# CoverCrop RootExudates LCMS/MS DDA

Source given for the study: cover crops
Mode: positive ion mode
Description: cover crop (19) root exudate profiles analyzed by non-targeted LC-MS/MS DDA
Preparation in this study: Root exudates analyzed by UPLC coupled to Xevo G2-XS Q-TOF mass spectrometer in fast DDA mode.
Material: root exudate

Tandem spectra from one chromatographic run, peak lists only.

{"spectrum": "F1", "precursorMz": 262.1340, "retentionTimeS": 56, "Mz": [244.1541, 96.0452, 226.1441, 144.0664, 245.1565, 112.1127, 97.0288, 115.0379, 178.1230, 162.0783, 83.0886, 127.0414, 245.1681, 145.0497], "y": [1000, 427, 199, 150, 86, 77, 76, 58, 58, 50, 40, 37, 30, 29]}

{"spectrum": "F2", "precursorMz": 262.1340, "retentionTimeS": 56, "Mz": [244.1546, 96.0446, 226.1448, 144.0658, 245.1586, 112.1124, 97.0295, 178.1234, 162.0763, 115.0396, 145.0573, 227.1469], "y": [1000, 356, 186, 164, 87, 72, 71, 69, 48, 41, 23, 20]}

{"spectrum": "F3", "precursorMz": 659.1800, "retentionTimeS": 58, "Mz": [545.3096, 528.3150, 542.1806, 350.1211, 367.0769, 614.6516, 473.1055, 611.6008], "y": [1000, 717, 641, 528, 453, 453, 339, 339]}

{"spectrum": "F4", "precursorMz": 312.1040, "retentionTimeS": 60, "Mz": [150.0778, 151.0806, 172.9936, 157.0100, 97.0165, 100.1140, 151.0042, 198.9656, 211.1045, 156.8841, 267.1082, 202.9758, 277.0045, 96.0113, 284.2026, 114.0509, 206.9358, 169.0627, 120.0768, 133.0569, 136.0161, 136.0734, 137.0657, 140.0568, 163.9700, 208.0420, 137.8877, 182.0088, 196.0774, 202.0779, 267.0881], "y": [1000, 154, 101, 87, 68, 68, 68, 63, 60, 58, 58, 55, 55, 53, 53, 51, 51, 48, 46, 46, 46, 46, 46, 46, 46, 46, 43, 43, 43, 43, 43]}

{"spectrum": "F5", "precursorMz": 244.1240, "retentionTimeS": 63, "Mz": [96.0452, 226.1448, 97.0319, 162.0768, 144.0637, 127.0376, 97.0262, 144.0730, 69.0357, 178.1296, 145.0524, 115.0364, 83.0842, 84.0439, 97.0490, 85.0318, 227.1454, 115.0445, 126.0546, 110.1064, 98.0632, 99.0404, 108.0476, 117.0597, 100.0421, 83.0912, 80.0524, 116.0680, 145.0772, 98.0310, 112.1126, 84.0916, 102.0555, 124.0118, 126.0625, 201.1059], "y": [1000, 396, 336, 214, 195, 161, 138, 128, 126, 99, 96, 91, 88, 87, 86, 76, 61, 58, 54, 50, 46, 46, 46, 42, 38, 37, 37, 37, 37, 37, 34, 25, 25, 24, 22, 21]}

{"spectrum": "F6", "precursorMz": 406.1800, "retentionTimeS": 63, "Mz": [244.1573, 162.0780, 226.1450, 245.1621, 388.2044, 262.1643, 144.0736, 97.0255, 145.0518, 178.1223, 126.0595, 108.0849, 190.1203, 254.0536, 145.0746, 209.1150, 144.0656], "y": [1000, 87, 84, 61, 49, 41, 37, 29, 28, 27, 26, 25, 24, 24, 21, 21, 20]}

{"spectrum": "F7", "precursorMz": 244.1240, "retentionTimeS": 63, "Mz": [96.0442, 96.0517, 97.0261, 144.0718, 226.1456, 97.0486, 144.0649, 97.0324, 112.1130, 69.0347, 162.0822, 162.0755, 227.1485, 85.0322, 126.0546, 182.1335, 178.1217, 202.1113, 127.0411, 170.1181, 72.0447, 55.0562, 163.0860, 115.0416, 85.0272, 132.0719, 144.0565, 226.1024, 100.1118, 84.0919, 142.1307, 166.0522, 178.1313, 57.0408, 73.0322, 142.1220], "y": [1000, 480, 256, 212, 182, 146, 140, 134, 83, 82, 82, 73, 70, 66, 62, 62, 57, 51, 48, 48, 42, 40, 40, 38, 34, 33, 32, 31, 27, 26, 25, 25, 25, 24, 24, 24]}

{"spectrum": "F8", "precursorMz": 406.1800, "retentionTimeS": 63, "Mz": [244.1566, 245.1565, 226.1460, 178.1221, 388.2045, 388.1885, 163.0945, 127.0462, 262.1642, 129.1070, 97.0314, 162.0735, 261.0928, 226.1556], "y": [1000, 145, 113, 89, 62, 50, 34, 33, 32, 30, 29, 29, 27, 22]}

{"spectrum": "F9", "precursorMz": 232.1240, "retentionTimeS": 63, "Mz": [214.1465, 114.0543, 132.0657, 72.0466, 85.0315, 215.1460, 83.0857, 132.0748, 172.1020, 115.0603, 55.0548, 85.0232, 215.1565, 86.0977, 68.0525, 218.1118, 96.0455, 86.0585, 89.0325, 86.0339, 87.0542, 189.0960], "y": [1000, 332, 328, 230, 167, 123, 71, 59, 58, 35, 34, 31, 30, 29, 29, 29, 26, 25, 25, 24, 22, 20]}

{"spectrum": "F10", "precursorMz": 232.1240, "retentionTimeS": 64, "Mz": [214.1403, 214.1508, 132.0649, 114.0587, 85.0286, 132.0729, 72.0450, 215.1446, 196.1339, 83.0805, 215.1604, 96.0434, 115.0375, 100.1127, 178.1367, 55.0522, 83.0866, 205.0926, 72.0803, 61.0273, 87.0376, 146.0909, 155.0631, 110.0498, 133.0699, 172.1023, 69.0408, 168.1025, 85.0600, 127.0939, 218.0733, 82.0671, 115.0298, 68.0472, 116.9974, 140.9548], "y": [1000, 858, 816, 646, 409, 313, 298, 176, 112, 99, 99, 71, 65, 60, 57, 56, 54, 51, 50, 48, 48, 48, 45, 44, 42, 42, 39, 39, 38, 38, 38, 36, 35, 35, 33, 33]}

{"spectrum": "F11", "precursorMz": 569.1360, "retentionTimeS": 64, "Mz": [326.0778, 416.1089, 326.0660, 407.0974, 416.0942, 551.2534, 479.1158, 327.0794, 398.0963, 245.0456, 479.1362, 489.1267, 488.1273, 254.0491, 372.1751, 503.9821, 453.4524, 259.0467, 333.9337, 451.9601, 480.1324, 91.0420, 405.0612, 441.1241, 201.9147, 234.0818, 361.0067, 389.1995, 403.1284, 525.1166, 244.1363, 300.9776, 407.1186, 423.0833, 182.0308, 245.0546], "y": [1000, 577, 307, 235, 161, 138, 128, 94, 92, 89, 88, 83, 77, 73, 71, 61, 59, 55, 49, 49, 49, 47, 45, 45, 41, 41, 41, 41, 41, 41, 39, 39, 39, 39, 37, 37]}

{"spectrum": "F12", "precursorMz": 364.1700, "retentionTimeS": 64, "Mz": [214.1425, 214.1535, 232.1509, 132.0686, 110.0334, 346.1864, 115.0642, 232.9861, 215.1548, 222.9622, 98.0972, 104.0752, 178.1198, 262.0520, 213.0796, 115.0281, 220.0602, 131.0467, 141.0693, 214.0475, 306.0570, 196.1334, 161.0625, 112.1119, 299.1530, 135.0316, 156.0698, 110.0714, 150.0750, 152.0616, 153.0522, 246.0854, 267.0957, 172.0715, 214.2165, 222.9886], "y": [1000, 265, 259, 185, 162, 156, 148, 107, 93, 86, 67, 67, 67, 67, 65, 60, 60, 58, 58, 58, 58, 56, 53, 51, 51, 49, 49, 46, 46, 46, 46, 46, 46, 44, 44, 44]}

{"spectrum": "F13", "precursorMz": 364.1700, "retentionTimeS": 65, "Mz": [214.1457, 193.0699, 196.1453, 346.1867, 232.1515, 215.1463, 132.0682, 232.1662, 347.1993, 215.1580, 196.1318, 194.0581, 270.0284, 215.0345, 115.0378, 346.1219, 134.0606, 185.9619, 196.1232, 233.1589, 172.1343, 201.0486, 161.0587, 219.9717, 236.8546, 126.0594, 167.1078, 203.0787, 266.1182, 285.1234, 84.0502, 202.9319, 226.1446, 232.1279, 299.9893, 310.1089], "y": [1000, 133, 124, 121, 111, 94, 75, 67, 67, 65, 54, 44, 44, 41, 40, 37, 35, 35, 35, 34, 33, 31, 30, 30, 30, 28, 28, 28, 28, 28, 27, 27, 27, 27, 27, 27]}

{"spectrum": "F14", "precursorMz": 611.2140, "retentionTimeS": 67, "Mz": [287.1237, 449.1736, 288.1302, 450.1917, 300.2558, 450.0446, 288.1187, 244.1718, 466.1111, 593.2739, 593.3436, 304.0426, 311.1271, 588.6248, 593.9379, 112.0351, 287.1023, 291.2858, 445.0425, 450.1763, 568.2144, 363.0303, 566.8708], "y": [1000, 384, 190, 105, 75, 67, 59, 57, 49, 47, 47, 42, 42, 42, 42, 40, 40, 40, 38, 38, 38, 36, 36]}

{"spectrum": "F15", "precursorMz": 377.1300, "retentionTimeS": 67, "Mz": [279.0935, 215.1037, 162.0619, 197.0941, 258.9412, 197.1044, 215.1173, 216.1015, 214.0724, 216.1156, 111.0533, 212.1195, 245.1646, 270.0713, 213.0838, 180.0821, 280.9267, 112.1153, 226.1476, 250.0128, 161.0657, 192.9697, 278.9165, 260.1575, 314.1126, 128.0558, 201.0361, 216.9100, 324.1355, 359.0416], "y": [1000, 435, 395, 367, 214, 155, 126, 106, 101, 90, 80, 75, 70, 70, 67, 65, 62, 59, 54, 54, 52, 52, 52, 49, 49, 46, 46, 46, 46, 46]}

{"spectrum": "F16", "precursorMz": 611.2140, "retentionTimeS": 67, "Mz": [287.1250, 449.1805, 449.2032, 288.1230, 450.1798, 326.0040, 76.0515, 513.0394, 507.9318, 418.1205, 215.1479, 449.1563, 87.0372, 498.1031, 394.9678, 91.0436, 100.1135, 355.0630, 450.1904, 481.0681, 175.1167, 432.0235, 335.9938, 431.1027, 489.8533, 81.0326, 147.0804, 163.0851, 343.9517, 372.0987, 453.9846, 247.0219, 97.0363, 144.0445, 209.0870, 269.1228], "y": [1000, 464, 120, 106, 83, 71, 53, 53, 47, 45, 44, 44, 42, 42, 41, 39, 38, 36, 36, 36, 35, 33, 32, 32, 32, 30, 30, 30, 30, 30, 30, 29, 27, 27, 27, 27]}

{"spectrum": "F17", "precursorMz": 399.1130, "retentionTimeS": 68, "Mz": [399.1101, 237.0873, 150.0797, 296.0584, 215.0511, 233.0968, 157.9957, 213.1258, 318.1159, 149.0613, 158.0399, 191.0100, 230.1487, 317.9378, 139.0340, 237.1082, 245.0801, 329.8325, 345.0531, 381.9178, 301.9675], "y": [1000, 863, 804, 568, 490, 490, 470, 470, 470, 431, 412, 412, 412, 412, 392, 392, 392, 392, 392, 373, 353]}

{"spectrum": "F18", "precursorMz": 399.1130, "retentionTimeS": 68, "Mz": [228.0580, 168.0526, 200.0165, 136.0578, 138.0588, 324.1316, 117.1098, 176.0529, 204.9877, 278.8482, 340.1236, 207.0771, 275.0805, 174.0587, 368.1406, 167.9897, 275.0222, 309.1177, 311.8305, 335.9755, 237.0877, 130.0469, 152.0583, 156.9922, 172.0589, 220.1664, 312.8243], "y": [1000, 863, 818, 636, 636, 636, 613, 613, 568, 545, 545, 523, 523, 477, 477, 454, 454, 454, 454, 454, 432, 409, 409, 409, 409, 409, 409]}

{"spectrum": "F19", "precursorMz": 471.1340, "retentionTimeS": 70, "Mz": [381.1193, 381.1364, 411.0573, 374.1003, 295.1375, 313.0299, 143.0379, 381.0081, 350.9949, 383.0079, 382.1285, 250.1102, 355.0962, 407.9439, 436.0889, 85.0290, 123.0590, 245.9169, 436.9466], "y": [1000, 538, 408, 369, 290, 290, 235, 212, 181, 173, 165, 157, 157, 157, 157, 149, 149, 149, 141]}

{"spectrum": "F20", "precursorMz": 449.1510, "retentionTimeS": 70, "Mz": [287.1267, 288.1259, 149.0746, 287.1460, 185.1014, 127.0375, 390.1562, 275.9361, 90.0539, 363.0536, 228.0552, 252.1054, 433.0869, 140.0694, 187.0708, 209.0874, 242.0175, 277.1341, 347.0390, 372.0269, 232.0760, 270.0162, 282.8972, 404.9816], "y": [1000, 195, 137, 137, 121, 116, 105, 100, 89, 71, 66, 66, 66, 53, 53, 53, 53, 53, 50, 50, 47, 47, 47, 47]}

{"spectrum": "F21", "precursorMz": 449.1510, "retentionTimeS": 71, "Mz": [287.1265, 287.1157, 432.1799, 288.1274, 163.0894, 99.1105, 218.0640, 227.1001, 233.0897, 269.1227, 288.1470, 251.1129, 203.0895, 245.1506, 195.0213, 266.9891, 270.1183, 114.1054, 192.1214, 264.1054, 345.1123, 314.0801, 171.0442, 191.0864, 390.9579], "y": [1000, 628, 195, 189, 154, 135, 122, 114, 108, 108, 95, 92, 89, 78, 65, 62, 62, 54, 54, 54, 54, 51, 49, 49, 49]}

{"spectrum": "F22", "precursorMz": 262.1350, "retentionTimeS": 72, "Mz": [244.1555, 96.0446, 144.0671, 226.1458, 245.1588, 178.1244, 97.0289, 112.1120, 162.0761, 127.0398, 115.0374, 85.0316, 145.0518], "y": [1000, 295, 178, 171, 104, 80, 67, 49, 47, 41, 35, 24, 21]}

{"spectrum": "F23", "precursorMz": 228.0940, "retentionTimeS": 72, "Mz": [125.0245, 169.0493, 107.0627, 167.0886, 165.0669, 116.0812, 142.0845, 96.0446, 88.9585, 126.0307, 173.0363, 83.0857, 109.1014, 200.0732, 83.0816, 92.0456, 128.0635, 140.9551, 142.9078, 100.9603, 139.0562, 73.0267, 122.0270, 170.0360], "y": [1000, 376, 121, 106, 83, 77, 77, 73, 58, 46, 44, 40, 40, 40, 38, 38, 38, 38, 38, 37, 37, 35, 35, 35]}

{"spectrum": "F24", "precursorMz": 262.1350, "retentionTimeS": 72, "Mz": [244.1553, 96.0446, 144.0653, 226.1424, 245.1602, 226.1511, 97.0300, 112.1095, 112.1176, 127.0432, 178.1326, 178.1212, 162.0725, 115.0371, 85.0281, 145.0568], "y": [1000, 277, 137, 118, 114, 78, 57, 51, 38, 35, 35, 31, 31, 25, 24, 21]}

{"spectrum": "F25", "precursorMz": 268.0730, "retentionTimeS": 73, "Mz": [136.0630, 137.0654, 138.0227, 133.0824, 137.0565, 151.0255, 94.0420, 98.0325, 251.1439, 164.0669, 156.1424, 175.0452, 136.9024, 162.9738, 203.1102, 251.1239, 108.0880, 165.0530, 169.0658, 206.9794, 182.0262, 119.0351, 163.9936, 223.1333], "y": [1000, 175, 105, 88, 72, 70, 65, 56, 51, 47, 46, 46, 44, 44, 44, 44, 40, 40, 39, 35, 33, 32, 32, 32]}

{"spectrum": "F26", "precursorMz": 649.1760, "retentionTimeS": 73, "Mz": [649.1786, 288.0800, 308.0916, 478.1216, 487.1064, 505.8982, 441.9836, 245.0962, 417.9854, 479.2293, 477.0297, 585.7178, 636.7590], "y": [1000, 64, 61, 61, 61, 61, 59, 49, 49, 49, 46, 46, 46]}

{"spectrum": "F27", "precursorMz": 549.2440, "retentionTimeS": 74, "Mz": [305.1382, 357.0081, 244.1571, 312.0872, 401.0217, 358.1602, 298.8815, 446.0553, 450.1808, 415.1018, 459.8380, 251.0989, 389.0441, 406.2000, 503.0445, 338.0186, 350.9384, 474.9829, 278.9946, 348.1159, 386.9255, 388.1877, 412.0724, 420.9076, 467.9809, 476.0025], "y": [1000, 656, 444, 364, 303, 283, 253, 242, 232, 222, 222, 212, 212, 212, 212, 202, 202, 202, 182, 182, 182, 182, 182, 182, 182, 182]}

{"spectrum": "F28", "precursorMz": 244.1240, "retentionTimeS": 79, "Mz": [96.0431, 97.0289, 144.0652, 126.0576, 178.1221, 83.0872, 115.0461, 226.1423, 115.0384, 84.0423, 146.0546, 127.0455, 85.0252, 97.0519, 127.0383, 226.1559, 112.1160, 97.0450, 117.0617, 158.0641, 226.1364, 99.0459, 114.0527, 184.1410, 81.0702, 70.0713, 156.0334, 186.0865, 110.0975, 128.0619, 167.0709, 227.1492, 85.0309, 98.0554, 69.0307, 81.0334], "y": [1000, 390, 363, 351, 324, 299, 291, 232, 208, 174, 153, 153, 130, 130, 119, 119, 112, 112, 101, 96, 87, 82, 82, 73, 66, 64, 64, 64, 57, 55, 55, 55, 54, 53, 48, 48]}

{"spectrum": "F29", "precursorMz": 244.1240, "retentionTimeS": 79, "Mz": [96.0456, 97.0329, 144.0664, 226.1564, 145.0503, 226.1421, 83.0862, 115.0397, 127.0421, 97.0249, 112.1181, 115.0490, 126.0589, 178.1244, 99.0503, 163.0740, 110.1000, 134.0930, 146.0769, 81.0711, 100.1204, 227.1455, 103.0373, 112.1072, 116.0706, 130.0810, 167.1367, 163.0789, 72.0402, 82.0271, 84.0489, 85.0248, 100.1078, 113.1118, 126.9672, 130.0502], "y": [1000, 503, 285, 210, 208, 199, 181, 146, 126, 112, 97, 93, 86, 84, 61, 57, 56, 49, 44, 43, 38, 38, 37, 35, 34, 33, 33, 30, 30, 30, 30, 30, 30, 30, 30, 30]}

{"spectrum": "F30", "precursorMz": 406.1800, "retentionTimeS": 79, "Mz": [244.1557, 162.0797, 245.1652, 245.1548, 178.1225, 162.0693, 144.0696, 145.0488, 388.2083, 144.0613, 388.1935, 262.1634, 300.8116, 179.1327, 166.1234, 112.1106, 226.1534, 226.1410], "y": [1000, 134, 79, 66, 58, 55, 49, 46, 40, 37, 35, 30, 29, 25, 24, 23, 22, 20]}

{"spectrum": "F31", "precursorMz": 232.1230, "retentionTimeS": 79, "Mz": [214.1429, 132.0641, 114.0567, 83.0886, 85.0308, 72.0453, 142.1236, 132.0734, 83.0853, 85.0248, 55.0534, 215.1463, 57.0339, 69.0333, 160.0630, 112.1215, 196.1438, 130.0076, 68.0467, 114.0489, 110.9743, 186.0518, 84.0420, 115.0413, 96.0445, 98.0996, 81.0727, 126.1282, 197.1396, 214.0396, 87.0475, 88.0443, 97.0269, 106.0520, 196.1308, 215.0836], "y": [1000, 352, 174, 132, 122, 97, 63, 61, 59, 57, 54, 52, 48, 48, 46, 44, 39, 37, 34, 32, 30, 27, 26, 26, 24, 24, 23, 23, 23, 23, 22, 22, 22, 22, 22, 22]}

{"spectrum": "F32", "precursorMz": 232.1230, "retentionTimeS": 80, "Mz": [214.1435, 132.0659, 85.0322, 114.0530, 72.0450, 132.0710, 188.0770, 196.1303, 161.0344, 114.0609, 85.0259, 81.0678, 112.1178, 215.1443, 69.0322, 86.0325, 81.0739, 79.0525, 90.0496, 146.0832, 85.0613, 102.0538, 115.0406, 119.0577, 122.0600, 104.0302, 195.9902, 57.0307, 100.1150, 108.0849, 172.1272, 204.0892, 84.0395, 83.0863, 93.0670, 94.0274], "y": [1000, 292, 216, 178, 138, 109, 105, 99, 74, 57, 53, 49, 48, 48, 47, 47, 39, 37, 36, 36, 34, 30, 30, 30, 28, 27, 27, 26, 26, 25, 25, 25, 23, 22, 22, 22]}

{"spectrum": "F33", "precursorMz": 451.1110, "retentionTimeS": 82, "Mz": [244.1556, 289.0819, 100.1147, 259.0204, 419.1550, 391.1300, 321.0815, 245.0896, 389.0415, 434.2019, 353.0490, 407.1117, 440.1262, 140.0301, 352.0842, 214.0831, 241.1180, 359.9672, 271.1279, 140.0696, 178.1156, 240.0095, 277.0271], "y": [1000, 541, 469, 451, 432, 369, 351, 315, 225, 207, 198, 198, 198, 189, 189, 180, 180, 180, 171, 162, 162, 162, 162]}

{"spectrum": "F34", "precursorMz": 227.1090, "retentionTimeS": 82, "Mz": [150.0539, 106.0277, 168.0689, 112.0731, 121.0762, 79.0384, 162.9936, 77.0372, 122.0750, 106.0359, 150.1155, 167.0706, 151.0897, 120.9575, 96.0626, 124.0372, 210.1394, 147.0599, 167.9922, 183.0932, 70.0664, 107.0390, 149.9162, 156.0484, 209.1105], "y": [1000, 396, 148, 101, 92, 89, 89, 83, 83, 82, 74, 74, 71, 65, 62, 59, 59, 56, 56, 56, 53, 53, 53, 53, 53]}

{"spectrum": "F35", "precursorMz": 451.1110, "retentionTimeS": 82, "Mz": [246.0453, 244.1510, 272.1131, 409.2751, 202.0546, 259.0201, 237.0405, 287.1374, 241.0081, 226.1327, 289.1743, 434.0560, 289.0797, 290.0743, 320.9827, 383.1448, 405.0019, 100.1146, 216.0288, 275.1500, 307.0346, 318.9837, 433.1233, 275.2059, 182.9649, 234.0958, 325.9648, 434.1140], "y": [1000, 793, 524, 402, 378, 354, 342, 329, 305, 293, 293, 293, 268, 268, 268, 256, 256, 244, 244, 244, 244, 244, 244, 232, 220, 220, 220, 220]}

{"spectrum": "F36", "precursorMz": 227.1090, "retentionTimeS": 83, "Mz": [150.0547, 106.0317, 151.0585, 106.0265, 168.0642, 100.9579, 209.1421, 163.0645, 168.0723, 190.9958, 107.0265, 164.0148, 100.9356, 78.0357, 148.0406, 135.0604, 97.0531, 97.9704, 108.0238, 140.9589, 79.0541, 105.1049, 136.1007, 140.9472, 118.0585, 107.0898], "y": [1000, 258, 209, 119, 106, 82, 79, 78, 65, 60, 59, 46, 43, 41, 41, 40, 36, 36, 35, 35, 33, 32, 32, 32, 30, 29]}

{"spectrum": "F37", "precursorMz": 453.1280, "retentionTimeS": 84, "Mz": [291.1043, 250.0161, 291.0893, 100.1141, 284.1641, 222.8891, 278.0201, 368.0972, 262.1677, 264.1680, 292.0948, 244.0433, 371.1192, 118.0904, 288.9511, 311.8960, 378.0026, 395.1220], "y": [1000, 823, 344, 316, 297, 230, 230, 230, 201, 201, 191, 182, 182, 172, 172, 172, 172, 172]}

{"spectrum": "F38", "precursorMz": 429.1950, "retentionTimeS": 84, "Mz": [185.0897, 267.1061, 149.0739, 186.1060, 167.0741, 237.0331, 330.1075, 186.0971, 262.1665, 185.1136, 100.1059, 167.0803, 248.9593, 149.0837, 193.0572, 237.0516, 207.0907, 366.9362, 311.9034, 243.2826, 124.0613, 167.0926, 176.0524, 269.1181, 206.0664, 244.0935, 147.0283, 243.1173, 100.1123, 121.0840, 182.9327, 219.0848, 235.1143, 389.9375, 215.0811, 237.9729], "y": [1000, 265, 258, 247, 219, 197, 177, 149, 141, 121, 120, 117, 115, 112, 112, 112, 105, 89, 85, 82, 79, 79, 79, 79, 75, 75, 72, 72, 69, 69, 69, 69, 69, 69, 66, 66]}

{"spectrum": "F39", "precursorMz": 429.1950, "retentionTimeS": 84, "Mz": [185.0921, 167.0821, 167.0872, 186.1049, 268.1316, 186.0957, 198.0630, 145.0574, 237.0408, 162.0794, 267.1655, 131.0673, 345.1011, 269.1187, 149.0818, 211.0228, 267.0949, 293.0366, 119.0568, 338.1584, 237.0294, 168.0846, 253.0047, 267.1046, 280.0364, 191.0979, 219.9728, 149.0725, 237.0970, 311.9275, 181.0756, 204.0616, 249.0814, 100.1171, 233.0941, 368.1613], "y": [1000, 252, 91, 64, 63, 63, 61, 56, 56, 50, 48, 47, 43, 41, 34, 34, 34, 34, 32, 31, 30, 29, 29, 28, 28, 27, 27, 26, 26, 26, 25, 25, 25, 24, 24, 24]}

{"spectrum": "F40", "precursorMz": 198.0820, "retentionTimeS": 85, "Mz": [95.0123, 139.0395, 79.0232, 120.9665, 120.9523, 83.0925, 97.0295, 94.0343, 135.0137, 88.9907, 97.0670, 98.0605, 78.0326, 70.9394, 137.0224, 170.0238, 96.0926, 107.0143, 110.0966, 113.0226, 154.0840, 170.0723, 168.0620], "y": [1000, 707, 185, 164, 140, 88, 88, 85, 82, 76, 76, 76, 70, 67, 61, 61, 58, 58, 58, 58, 58, 58, 55]}
